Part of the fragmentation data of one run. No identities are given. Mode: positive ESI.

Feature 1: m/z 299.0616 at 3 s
73.0476   18
91.0576   19
220.0755   70
268.9965   34
285.0284   93
299.0620   100

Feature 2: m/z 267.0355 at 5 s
62.0500   14
72.9170   12
73.0474   100
91.0581   83
147.0801   36
149.0958   17
175.0750   61
193.0858   23
203.0697   36
203.9292   13
221.0816   29
224.2207   30
229.0016   27
245.8884   13
249.0516   13
250.9665   15
252.9817   24
265.0217   21
267.0325   25

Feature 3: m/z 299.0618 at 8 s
72.1025   14
73.0474   24
91.0574   28
93.0546   13
168.0159   14
213.8128   14
224.2120   24
268.9969   33
285.0280   90
299.0618   100

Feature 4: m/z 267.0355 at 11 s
73.0474   75
91.0579   86
106.0651   13
147.0807   32
175.0751   53
177.0901   16
193.0860   27
203.0697   38
218.0439   100
221.0797   26
229.0022   34
252.9832   20
265.0198   18
267.0326   30

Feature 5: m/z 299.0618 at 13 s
73.0475   24
91.0577   23
152.8974   16
184.0947   15
201.9307   15
224.2289   26
268.9960   34
285.0291   87
299.0620   100

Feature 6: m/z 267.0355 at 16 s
73.0474   100
91.0581   63
114.9348   12
149.0958   20
161.0599   23
174.9083   15
175.0749   43
193.0862   22
200.1527   13
203.0710   25
218.0218   25
218.0480   67
221.0794   29
229.0013   28
249.0762   21
250.9698   14
252.9827   27
265.0201   30
267.0323   29

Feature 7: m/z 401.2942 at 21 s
74.0970   100
147.1853   4
183.1620   11
218.2704   10

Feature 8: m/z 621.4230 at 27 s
52.0193   4
64.8946   4
74.0971   100
147.1849   10
183.1629   49
185.1599   12
207.9909   5
285.1337   5
353.9621   5
437.2688   5

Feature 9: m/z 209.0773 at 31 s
51.9474   2
81.0843   2
95.0859   3
140.0554   7
158.0663   51
162.9937   12
163.0748   3
168.0511   7
176.0767   29
180.9603   6
186.0612   100
191.0464   3
204.0716   26
209.0767   3

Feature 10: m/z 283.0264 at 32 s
59.0542   4
84.9602   11
174.1650   4
176.8484   5
190.9888   13
200.9721   10
215.9388   10
218.9836   100
219.9855   7
222.7479   5
228.9875   5
232.0154   21
236.9586   6
246.9956   6
256.9160   4
259.9290   11
259.9635   7
260.0105   15
268.9781   13
272.9779   8

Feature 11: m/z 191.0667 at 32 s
100.0246   2
105.9633   100
116.9667   3
123.9740   2
139.9817   3
145.0350   11
149.9529   18
163.0450   8
167.9634   23
167.9777   5
168.0506   11
180.9605   2
186.0611   5

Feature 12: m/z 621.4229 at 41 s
74.0970   100
147.1857   9
183.1623   54
185.1594   12

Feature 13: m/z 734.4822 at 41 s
74.0970   100
147.1858   14
183.1624   58
184.1655   4
185.1593   57
186.1617   2
294.2249   4
303.3296   3
403.2905   3

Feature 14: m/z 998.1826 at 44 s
74.0971   100
147.1852   2
227.1118   23
229.1098   22

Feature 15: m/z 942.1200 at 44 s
74.0971   100
147.1853   2
227.1119   26
229.1098   24

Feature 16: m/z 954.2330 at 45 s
74.0971   100
147.1856   3
227.1118   26
229.1098   31

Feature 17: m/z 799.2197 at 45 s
57.0705   3
74.0970   100
147.1858   2
227.1118   17
229.1099   15

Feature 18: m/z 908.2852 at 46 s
74.0970   100
179.8600   2
220.9222   7
227.1114   32
229.1100   21
266.0728   2

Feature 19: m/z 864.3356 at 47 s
74.0970   100
116.1117   3
227.1113   28
229.1091   25
303.3261   8
423.7835   3
461.6632   3
496.5676   3

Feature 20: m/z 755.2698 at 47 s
57.0706   2
74.0971   100
208.0606   2
224.2451   2
227.1117   19
229.1096   16
249.0665   2

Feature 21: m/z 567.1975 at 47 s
50.1213   3
74.0970   100
84.7574   3
89.3385   3
90.4766   3
196.3924   3
218.2001   22
259.1679   11

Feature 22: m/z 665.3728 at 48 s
74.0971   100
147.1861   5
183.1624   13
227.1120   23
229.1101   19
303.3467   2

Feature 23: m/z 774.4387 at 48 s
74.0970   100
147.1854   8
183.1624   31
185.1596   4
188.0559   3
227.1118   46
229.1096   31
303.3210   3
357.0075   2
394.0285   2
461.5011   2

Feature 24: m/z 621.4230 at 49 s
65.8933   2
74.0970   100
126.9051   2
147.1856   14
183.1624   54
185.1587   16
248.0810   2
303.3202   3

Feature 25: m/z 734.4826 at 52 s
53.0723   3
62.9799   3
74.0970   100
75.1003   4
78.8801   3
137.1584   4
147.1850   15
183.1622   52
185.1595   50
294.2274   4
303.3285   10
531.0496   3

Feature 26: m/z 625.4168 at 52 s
74.0970   100
75.0998   6
147.1855   10
183.1617   31
185.1595   37
217.8355   5
303.3156   10
463.7888   5

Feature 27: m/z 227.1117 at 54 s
50.9120   5
57.0706   12
74.0970   100
203.9382   8
221.9042   12

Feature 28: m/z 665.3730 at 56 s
50.0804   4
64.8820   4
74.0971   100
133.8977   4
147.1851   6
183.1627   12
185.1599   6
224.9895   8
227.1111   30
229.1107   20
303.3356   5

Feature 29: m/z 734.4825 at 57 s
74.0971   100
147.1858   13
183.1623   59
185.1593   55
209.0255   5
706.6790   6

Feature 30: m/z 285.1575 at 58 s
57.0706   11
74.0970   100
75.0099   4
165.0311   72
165.0742   5
194.0570   6
224.1845   13
268.9780   7

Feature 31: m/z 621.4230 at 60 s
74.0971   100
147.1858   9
183.1624   51
185.1597   12
219.7683   3
219.7957   6
303.3162   2

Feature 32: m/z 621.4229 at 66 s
74.0970   100
147.1858   8
183.1623   47
185.1597   13
276.2388   2
303.3267   3

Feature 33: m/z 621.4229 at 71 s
52.0612   2
57.0705   2
74.0970   100
114.0203   2
146.8555   3
147.1854   11
155.0581   3
183.1623   49
185.1592   14
266.1144   3
303.3357   4
412.1002   3

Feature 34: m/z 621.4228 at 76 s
74.0970   100
76.9463   3
147.1858   12
183.1621   54
185.1591   9
230.2397   2
303.3141   3

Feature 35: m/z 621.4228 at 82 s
57.0706   2
74.0970   100
104.0181   3
105.0135   2
106.9810   2
147.1854   9
183.1624   56
185.1590   15
221.7718   6
458.6826   2
581.9955   2

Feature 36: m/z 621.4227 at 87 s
74.0970   100
147.1854   8
183.1623   50
185.1586   15
223.9047   4
390.0774   2
400.2660   3
432.9238   3

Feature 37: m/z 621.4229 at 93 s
72.0436   3
74.0971   100
89.9259   2
147.1856   8
183.1623   55
185.1593   14
272.7897   2

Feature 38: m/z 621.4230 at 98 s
74.0970   100
147.1853   9
175.0142   2
183.1624   46
185.1583   11
217.8979   11
217.9231   5
303.3449   3

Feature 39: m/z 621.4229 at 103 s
72.8789   2
74.0970   100
147.1852   9
183.1622   51
185.1594   14
224.2030   3
357.9319   2

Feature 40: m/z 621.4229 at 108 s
74.0970   100
147.1858   11
183.1623   54
185.1590   13
508.3188   3

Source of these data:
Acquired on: Q Exactive
Run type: blank
Method: LC-MS/MS positive mode, Q Exactive
Dataset: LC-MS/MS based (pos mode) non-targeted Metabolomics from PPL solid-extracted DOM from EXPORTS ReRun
